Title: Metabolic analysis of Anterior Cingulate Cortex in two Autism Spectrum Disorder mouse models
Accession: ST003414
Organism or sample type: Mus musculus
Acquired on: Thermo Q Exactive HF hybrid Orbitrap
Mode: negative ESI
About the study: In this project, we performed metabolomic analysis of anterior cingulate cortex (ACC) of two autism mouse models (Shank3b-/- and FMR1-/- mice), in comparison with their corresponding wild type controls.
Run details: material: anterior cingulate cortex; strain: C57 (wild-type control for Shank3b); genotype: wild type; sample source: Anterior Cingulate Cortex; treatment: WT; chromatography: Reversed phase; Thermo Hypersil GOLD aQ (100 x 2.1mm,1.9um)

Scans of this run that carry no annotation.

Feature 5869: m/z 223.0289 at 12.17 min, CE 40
strong (>30%): 223.0295
medium (5-30%): 74.9911 149.0106 166.0645 195.1401
weak (<5%): 89.0028 93.0018 149.1262 206.9988

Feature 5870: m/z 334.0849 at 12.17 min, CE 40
strong (>30%): 59.0140 142.9250 157.1239 302.2863 334.0815
medium (5-30%): 187.9684

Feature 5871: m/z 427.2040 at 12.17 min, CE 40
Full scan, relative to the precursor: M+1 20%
strong (>30%): 289.1199 297.1815 427.2028
medium (5-30%): 204.0008 240.1081 242.2831 302.3080

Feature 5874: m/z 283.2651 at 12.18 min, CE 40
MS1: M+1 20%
strong (>30%): 283.2650
weak (<5%): 219.1399

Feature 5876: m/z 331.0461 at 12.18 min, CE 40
strong (>30%): 142.9252
medium (5-30%): 210.0576 211.1629 313.0382

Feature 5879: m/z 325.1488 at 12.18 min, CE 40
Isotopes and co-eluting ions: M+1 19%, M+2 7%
strong (>30%): 183.0127 325.1475
medium (5-30%): 96.9604 201.9955 265.0345

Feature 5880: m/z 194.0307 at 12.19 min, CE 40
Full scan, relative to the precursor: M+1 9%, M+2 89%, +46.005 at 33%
strong (>30%): 59.0142 83.0450 91.1088 130.0179 131.0151

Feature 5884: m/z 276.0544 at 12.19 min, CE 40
strong (>30%): 130.0177 131.0139 144.0336 145.0298 232.0479 276.0562
medium (5-30%): 92.1070 142.9249 143.9257 197.8812 233.0461 261.8603

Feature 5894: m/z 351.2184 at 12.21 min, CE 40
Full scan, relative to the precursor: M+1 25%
strong (>30%): 96.9607 140.1633 219.0290 302.2919 351.2211

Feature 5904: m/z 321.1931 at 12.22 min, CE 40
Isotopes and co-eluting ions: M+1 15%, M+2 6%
strong (>30%): 76.9703 303.1818 321.1929
medium (5-30%): 80.9656 94.9808 134.9948 142.9256 150.9892 303.1457
weak (<5%): 56.9962 74.9907 98.1331 210.8475 287.1512

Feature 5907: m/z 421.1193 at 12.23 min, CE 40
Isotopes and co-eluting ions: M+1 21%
strong (>30%): 209.8114 227.1033 236.8603 421.1161

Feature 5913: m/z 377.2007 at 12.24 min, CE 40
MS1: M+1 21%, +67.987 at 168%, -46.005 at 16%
strong (>30%): 79.9576 377.2038
medium (5-30%): 80.9655 177.8316 302.2875

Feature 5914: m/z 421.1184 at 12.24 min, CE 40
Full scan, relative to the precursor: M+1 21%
strong (>30%): 421.1178
medium (5-30%): 69.5534 84.1306 109.2152 264.2019 391.0408

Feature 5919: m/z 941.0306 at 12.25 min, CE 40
strong (>30%): 96.0092 128.0350 129.9106 302.2696 302.3115 340.2018 529.0746 613.6149 882.1722

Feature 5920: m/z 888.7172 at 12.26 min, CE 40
strong (>30%): 87.0565 96.0095 109.0409 127.0519 128.0356 208.1109
medium (5-30%): 62.0869 150.0832 167.0818 212.9398 350.3601

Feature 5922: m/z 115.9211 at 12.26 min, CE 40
strong (>30%): 99.9261 115.9210
weak (<5%): 100.9264

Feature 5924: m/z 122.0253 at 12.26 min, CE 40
strong (>30%): 66.0353 94.0302 122.0254
medium (5-30%): 101.1370

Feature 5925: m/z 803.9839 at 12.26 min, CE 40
strong (>30%): 96.0094 110.0254 123.9775 128.0355 129.0675 142.9258 180.1143 544.1109 576.3953 664.1641 755.3401

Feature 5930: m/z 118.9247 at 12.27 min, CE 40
strong (>30%): 118.9247
weak (<5%): 99.9260 100.9264 101.9241 101.9310

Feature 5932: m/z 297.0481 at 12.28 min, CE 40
strong (>30%): 149.0105 264.9865 297.0473
medium (5-30%): 78.0154 101.1362 116.9299 129.9048 183.0563 278.9963

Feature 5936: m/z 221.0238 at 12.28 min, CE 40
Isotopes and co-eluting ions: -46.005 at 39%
strong (>30%): 221.0236
medium (5-30%): 89.0028
weak (<5%): 59.0140 87.0066 172.9524 177.0173 177.9664 190.0868

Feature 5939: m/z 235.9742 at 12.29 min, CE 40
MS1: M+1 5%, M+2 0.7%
strong (>30%): 59.0140
medium (5-30%): 191.9846
weak (<5%): 208.9508 235.9738

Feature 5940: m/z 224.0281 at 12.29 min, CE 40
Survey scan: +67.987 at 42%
strong (>30%): 224.0288
medium (5-30%): 74.9911 88.0482 129.9048

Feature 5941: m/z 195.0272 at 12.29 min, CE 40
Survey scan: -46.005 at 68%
strong (>30%): 59.0139 131.0140 176.8952
medium (5-30%): 90.0581 146.9723

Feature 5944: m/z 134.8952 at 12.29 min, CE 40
strong (>30%): 134.8951
medium (5-30%): 99.9261
weak (<5%): 91.0137 117.8352 117.9195

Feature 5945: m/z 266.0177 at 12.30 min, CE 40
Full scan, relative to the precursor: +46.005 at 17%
strong (>30%): 266.0183
medium (5-30%): 74.8838 120.9769 248.0047

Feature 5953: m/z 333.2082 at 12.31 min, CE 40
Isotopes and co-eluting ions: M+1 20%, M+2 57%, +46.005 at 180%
strong (>30%): 144.1777 246.1161 271.2071 333.2131

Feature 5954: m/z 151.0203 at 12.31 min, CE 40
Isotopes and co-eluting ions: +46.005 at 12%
strong (>30%): 131.0145 132.0136
medium (5-30%): 79.9011 136.0169

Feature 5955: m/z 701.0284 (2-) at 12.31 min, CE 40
strong (>30%): 97.0470 110.0245 123.0563 127.0512 128.0357 132.8022 167.0469 169.8200 180.0777 191.4062 208.1096 208.9677 302.2771 401.0746 490.0465 1114.8207

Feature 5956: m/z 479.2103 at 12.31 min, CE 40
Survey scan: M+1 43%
strong (>30%): 116.9295 479.2077
medium (5-30%): 114.9360 234.9864 309.9030

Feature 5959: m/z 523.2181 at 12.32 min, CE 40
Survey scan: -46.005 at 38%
strong (>30%): 84.8720 146.1672 171.7877 191.9463 262.7487 466.4648 519.2214

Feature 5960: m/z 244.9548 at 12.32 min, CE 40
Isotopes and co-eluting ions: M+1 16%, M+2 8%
strong (>30%): 142.9254 244.9553
medium (5-30%): 143.9261
weak (<5%): 163.9786

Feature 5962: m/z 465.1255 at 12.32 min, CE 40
strong (>30%): 54.9356 112.8906 116.9288 141.9118 212.7686 465.1229

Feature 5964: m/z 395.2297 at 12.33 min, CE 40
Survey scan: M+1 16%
strong (>30%): 59.0140 117.0337 150.1146 184.8853 381.7676 381.8259

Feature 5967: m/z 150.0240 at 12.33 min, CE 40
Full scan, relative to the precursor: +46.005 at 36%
strong (>30%): 130.0177
medium (5-30%): 52.3850 65.8950 87.2340 131.0151 143.5300

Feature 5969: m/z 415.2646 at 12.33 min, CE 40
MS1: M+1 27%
strong (>30%): 55.2561 66.4847 97.4332 120.0128 124.7210 268.9413 390.1563
medium (5-30%): 68.5785

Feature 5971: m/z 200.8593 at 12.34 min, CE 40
strong (>30%): 99.9262 200.8598
medium (5-30%): 59.0141
weak (<5%): 100.9264

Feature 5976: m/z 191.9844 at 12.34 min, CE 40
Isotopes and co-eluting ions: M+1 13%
strong (>30%): 59.0140
weak (<5%): 59.7903 75.4030 114.7866

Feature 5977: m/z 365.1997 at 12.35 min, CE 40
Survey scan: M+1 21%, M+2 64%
strong (>30%): 64.2122 72.3878 81.0565 135.4000 135.8922 302.2853

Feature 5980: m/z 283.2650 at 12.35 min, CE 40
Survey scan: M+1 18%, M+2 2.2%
strong (>30%): 283.2650
weak (<5%): 283.1476 283.3388

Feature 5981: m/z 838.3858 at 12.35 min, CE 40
strong (>30%): 58.9430 69.8972 82.0301 82.8850 96.0092 100.1195 110.0255 127.0512 128.0363 129.0679 180.0788 208.1094 227.2897 619.2917

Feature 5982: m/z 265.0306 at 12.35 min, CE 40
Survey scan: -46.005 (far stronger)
strong (>30%): 131.0140 133.0097 265.0312
medium (5-30%): 142.9255 221.0240

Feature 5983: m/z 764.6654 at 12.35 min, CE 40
strong (>30%): 89.8746 96.0090 98.1304 109.0409 127.0511 128.0358 129.0677 208.1098 224.1070 357.7123 383.7571 405.8801

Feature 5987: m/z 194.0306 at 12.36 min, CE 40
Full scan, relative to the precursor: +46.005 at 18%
strong (>30%): 59.0140 130.0178 131.0151 176.8959

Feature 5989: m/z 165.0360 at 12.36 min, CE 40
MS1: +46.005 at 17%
strong (>30%): 145.0301
medium (5-30%): 67.5477 73.4759 96.6437 98.8340 119.0509

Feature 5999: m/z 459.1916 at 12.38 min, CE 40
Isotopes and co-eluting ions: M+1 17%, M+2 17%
strong (>30%): 302.3000
medium (5-30%): 70.5905 72.7164 74.8248 75.6461 129.9111 182.3663

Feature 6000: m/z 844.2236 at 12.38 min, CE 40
strong (>30%): 128.0361 183.1941 255.0206 302.3031 514.9474

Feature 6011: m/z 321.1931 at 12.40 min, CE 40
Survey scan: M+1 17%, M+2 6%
strong (>30%): 76.9704 303.1824 321.1929
medium (5-30%): 94.9809 150.9892 287.1509 305.1614
weak (<5%): 52.9583 74.9909 134.9938 136.9731 138.0970 152.9695 160.0077 202.7638 302.2738 302.3148 304.1855

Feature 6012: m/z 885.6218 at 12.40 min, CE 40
strong (>30%): 77.6191 79.6708 104.7127 174.5131 758.7683

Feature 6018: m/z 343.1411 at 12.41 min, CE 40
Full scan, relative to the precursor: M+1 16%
strong (>30%): 129.9027 141.9288 142.9257 177.9039 183.8124 216.7572 302.3071 343.1416

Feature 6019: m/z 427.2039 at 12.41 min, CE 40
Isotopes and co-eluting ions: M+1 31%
strong (>30%): 114.2762 427.2019
medium (5-30%): 77.8567 86.4698 99.9616 114.6879
